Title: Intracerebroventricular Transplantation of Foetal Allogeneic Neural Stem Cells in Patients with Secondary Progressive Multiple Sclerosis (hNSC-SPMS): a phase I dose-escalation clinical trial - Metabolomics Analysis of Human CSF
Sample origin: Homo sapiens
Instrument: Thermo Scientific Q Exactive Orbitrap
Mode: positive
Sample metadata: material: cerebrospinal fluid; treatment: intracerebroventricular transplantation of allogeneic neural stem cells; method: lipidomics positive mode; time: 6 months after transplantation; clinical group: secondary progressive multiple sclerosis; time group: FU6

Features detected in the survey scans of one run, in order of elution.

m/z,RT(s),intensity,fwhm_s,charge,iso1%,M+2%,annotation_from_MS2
256.8206,11,1.1e7,10,-,-,-,
254.8236,11,8.3e6,10,-,-,-,
430.6965,11,5.3e6,10,-,-,-,
258.8177,11,5.2e6,10,-,-,-,
432.6936,11,4.9e6,9,-,-,-,
372.7379,11,4.5e6,10,-,-,-,
314.7792,11,4.0e6,10,-,-,-,
132.0768,11,3.7e6,7,-,-,-,
374.7349,11,3.6e6,10,-,-,-,
490.6521,11,3.5e6,4,-,-,-,
488.6550,11,3.2e6,4,-,-,-,
312.7821,11,2.6e6,10,-,-,-,
316.7764,11,2.6e6,10,-,-,-,
434.6905,11,2.6e6,4,-,-,-,
370.7407,11,2.4e6,4,-,-,-,
428.6995,11,2.3e6,9,-,-,-,
782.4412,11,1.8e6,4,-,-,-,
162.1124,11,1.7e6,4,-,-,-,C7H16NO3+
780.4442,11,1.6e6,4,-,-,-,
376.7319,11,1.5e6,10,-,-,-,
772.5308,11,1.1e6,6,-,-,-,
260.8148,11,1.1e6,10,-,-,-,
767.5755,11,1.0e6,6,-,-,-,
770.5334,11,9.8e5,6,-,-,-,
169.0584,11,9.5e5,11,-,-,-,C5H10N2O3 [M+Na]+
198.0971,11,8.9e5,6,-,-,-,
318.7735,11,7.9e5,9,-,-,-,
769.5726,11,6.8e5,6,-,-,-,
188.1030,11,6.4e5,7,-,-,-,
366.9131,11,5.4e5,10,-,-,-,
482.8304,11,4.6e5,9,-,-,-,
424.8717,11,4.2e5,9,-,-,-,
422.8746,11,3.3e5,9,-,-,-,
196.8651,12,5.0e6,10,-,-,-,
198.8621,12,5.0e6,10,-,-,-,
200.8592,12,1.6e6,10,-,-,-,
138.9064,12,1.4e6,10,-,-,-,
140.9034,12,9.6e5,10,-,-,-,
204.1230,12,5.4e5,7,-,-,-,
241.1546,12,4.8e5,7,-,-,-,
308.9545,12,3.5e5,9,-,-,-,
177.1022,12,3.0e5,9,-,-,-,
284.9933,13,8.1e5,4,-,-,-,
178.8990,13,6.2e5,12,-,-,-,
238.8547,13,5.0e5,10,-,-,-,
302.8292,13,3.7e5,12,-,-,-,
256.0150,14,5.8e6,6,1,9,61,
260.0092,14,5.7e5,5,-,-,-,
238.8805,14,3.7e5,11,-,-,-,
448.6675,16,4.3e5,7,-,-,-,
203.0526,17,1.0e7,11,1,7,-,
220.9095,17,8.5e6,11,1,2,65,
191.0403,17,4.9e6,12,1,5,-,
420.8267,17,3.4e6,10,-,-,-,
418.8297,17,2.6e6,10,-,-,-,
280.8651,17,2.4e6,10,-,-,-,
278.8681,17,2.4e6,10,-,-,-,
396.7824,17,2.4e6,9,-,-,-,
502.8299,17,2.1e6,10,-,-,-,
478.7856,17,1.9e6,9,-,-,-,
500.8329,17,1.7e6,10,-,-,-,
360.8711,17,1.7e6,10,-,-,-,
422.8237,17,1.7e6,10,-,-,-,
362.8681,17,1.6e6,10,-,-,-,
560.7887,17,1.5e6,10,-,-,-,
398.7794,17,1.5e6,9,-,-,-,
454.7409,17,1.5e6,9,-,-,-,
536.7442,17,1.4e6,9,-,-,-,
338.8238,17,1.3e6,9,-,-,-,
394.7853,17,1.3e6,9,-,-,-,
304.9096,17,1.3e6,10,-,-,-,
135.0029,17,1.3e6,12,-,-,-,
480.7826,17,1.2e6,9,-,-,-,
642.7915,17,1.2e6,10,-,-,-,
274.9644,17,1.2e6,10,-,-,-,
456.7379,17,1.2e6,9,-,-,-,
618.7471,17,1.2e6,9,-,-,-,
476.7885,17,1.2e6,9,-,-,-,
336.8266,17,1.1e6,9,-,-,-,
383.1159,17,1.1e6,10,-,-,-,
538.7412,17,1.1e6,9,-,-,-,
504.8269,17,1.0e6,10,-,-,-,
558.7916,17,9.8e5,10,-,-,-,
562.7857,17,9.7e5,10,-,-,-,
219.0266,17,9.1e5,11,-,-,-,
224.9036,17,9.0e5,10,-,-,-,
594.7026,17,8.9e5,9,-,-,-,
244.0793,17,8.7e5,12,-,-,-,
700.7501,17,8.1e5,10,-,-,-,
620.7443,17,8.1e5,9,-,-,-,
586.8301,17,8.1e5,10,-,-,-,
596.6997,17,7.9e5,9,-,-,-,
282.8622,17,7.7e5,10,-,-,-,
644.7885,17,7.3e5,10,-,-,-,
640.7944,17,7.3e5,10,-,-,-,
340.8209,17,7.2e5,9,-,-,-,
678.7028,17,7.2e5,9,-,-,-,
452.7439,17,7.1e5,9,-,-,-,
676.7056,17,6.6e5,9,-,-,-,
534.7471,17,6.5e5,9,-,-,-,
572.6553,17,6.4e5,7,-,-,-,
702.7470,17,6.2e5,10,-,-,-,
616.7501,17,5.9e5,9,-,-,-,
570.6583,17,5.9e5,7,-,-,-,
236.8834,17,5.9e5,11,-,-,-,
272.7946,17,5.9e5,9,-,-,-,
364.8653,17,5.5e5,10,-,-,-,
654.6584,17,5.3e5,7,-,-,-,
516.6938,17,5.3e5,7,-,-,-,
364.9162,17,5.1e5,9,-,-,-,
758.7083,17,5.0e5,9,-,-,-,
652.6611,17,5.0e5,7,-,-,-,
458.7350,17,5.0e5,9,-,-,-,
306.9576,17,5.0e5,10,-,-,-,
760.7055,17,4.9e5,9,-,-,-,
510.7029,17,4.6e5,7,-,-,-,
540.7383,17,4.6e5,9,-,-,-,
818.6644,17,4.3e5,7,-,-,-,
784.7502,17,4.3e5,9,-,-,-,
574.6525,17,4.3e5,7,-,-,-,
598.6967,17,4.3e5,9,-,-,-,
592.7058,17,4.2e5,7,-,-,-,
734.6639,17,4.1e5,7,-,-,-,
736.6614,17,4.0e5,9,-,-,-,
698.7532,17,3.9e5,9,-,-,-,
175.1190,17,3.8e5,10,-,-,-,Arginine; C6H14N4O2 [M+H]+
622.7413,17,3.8e5,7,-,-,-,
276.9617,17,3.8e5,10,-,-,-,
712.6169,17,3.8e5,7,-,-,-,
482.7798,17,3.8e5,9,-,-,-,
308.8787,17,3.8e5,7,-,-,-,
248.9988,17,3.6e5,10,-,-,-,
424.8207,17,3.5e5,9,-,-,-,
310.8757,17,3.5e5,7,-,-,-,
842.7093,17,3.5e5,9,-,-,-,
564.7828,17,3.5e5,9,-,-,-,
680.7002,17,3.4e5,7,-,-,-,
656.6553,17,3.3e5,7,-,-,-,
674.7086,17,3.3e5,7,-,-,-,
436.8006,17,3.2e5,9,-,-,-,
816.6674,17,3.2e5,7,-,-,-,
710.6195,17,3.1e5,7,-,-,-,
780.7560,17,3.0e5,7,-,-,-,
250.9200,17,3.0e5,7,-,-,-,
794.6206,17,3.0e5,7,-,-,-,
244.9540,18,3.2e7,12,1,4,33,
442.8742,18,4.1e6,11,1,7,90,
384.9155,18,3.5e6,11,1,6,62,
524.8775,18,2.3e6,11,1,10,93,
302.9126,18,1.9e6,11,-,-,-,
606.8804,18,1.6e6,11,1,13,97,
584.8331,18,1.5e6,11,-,-,-,
666.8360,18,1.2e6,11,-,-,-,
582.8360,18,1.2e6,10,-,-,-,
446.8681,18,1.1e6,11,-,-,-,
162.9508,18,1.1e6,12,-,-,-,
664.8388,18,9.1e5,11,-,-,-,
205.0683,18,8.9e5,12,-,-,-,
748.8389,18,8.3e5,11,-,-,-,
724.7944,18,8.1e5,10,-,-,-,
225.0345,18,7.6e5,15,-,-,-,
528.8715,18,6.6e5,11,-,-,-,
746.8417,18,6.4e5,11,-,-,-,
806.7975,18,5.9e5,11,-,-,-,
668.8330,18,5.9e5,11,-,-,-,
722.7972,18,5.2e5,10,-,-,-,
782.7530,18,5.1e5,10,-,-,-,
175.0578,18,5.0e5,11,-,-,-,
726.7916,18,4.9e5,10,-,-,-,
470.9123,18,4.5e5,12,-,-,-,
610.8744,18,4.4e5,11,-,-,-,
140.0682,18,3.9e5,11,-,-,-,
864.7562,18,3.9e5,10,-,-,-,
164.9480,18,3.9e5,12,-,-,-,
808.7945,18,3.8e5,9,-,-,-,
411.0935,18,3.8e5,22,-,-,-,
388.9091,18,3.7e5,12,-,-,-,
750.8359,18,3.6e5,11,-,-,-,
866.7530,18,3.4e5,7,-,-,-,
840.7120,18,3.3e5,9,-,-,-,
460.8454,18,3.2e5,10,-,-,-,
496.9294,18,3.2e5,11,-,-,-,
804.8002,18,3.2e5,9,-,-,-,
207.1105,18,3.1e5,9,-,-,-,
331.0021,18,3.1e5,12,-,-,-,
888.8002,18,3.1e5,9,-,-,-,
458.8483,18,3.0e5,11,-,-,-,
466.9188,19,4.9e6,12,1,9,63,
136.0482,19,3.9e6,5,-,-,-,
299.0090,19,3.1e6,12,1,8,-,
548.9219,19,2.9e6,12,1,13,61,
326.9570,19,2.0e6,12,-,-,-,
355.0464,19,1.7e6,6,-,-,-,
690.8804,19,1.1e6,11,-,-,-,
688.8833,19,1.1e6,11,-,-,-,
772.8833,19,8.1e5,7,-,-,-,
770.8860,19,7.7e5,7,-,-,-,
328.9540,19,7.6e5,12,-,-,-,
854.8863,19,5.4e5,5,-,-,-,
852.8891,19,5.1e5,6,-,-,-,
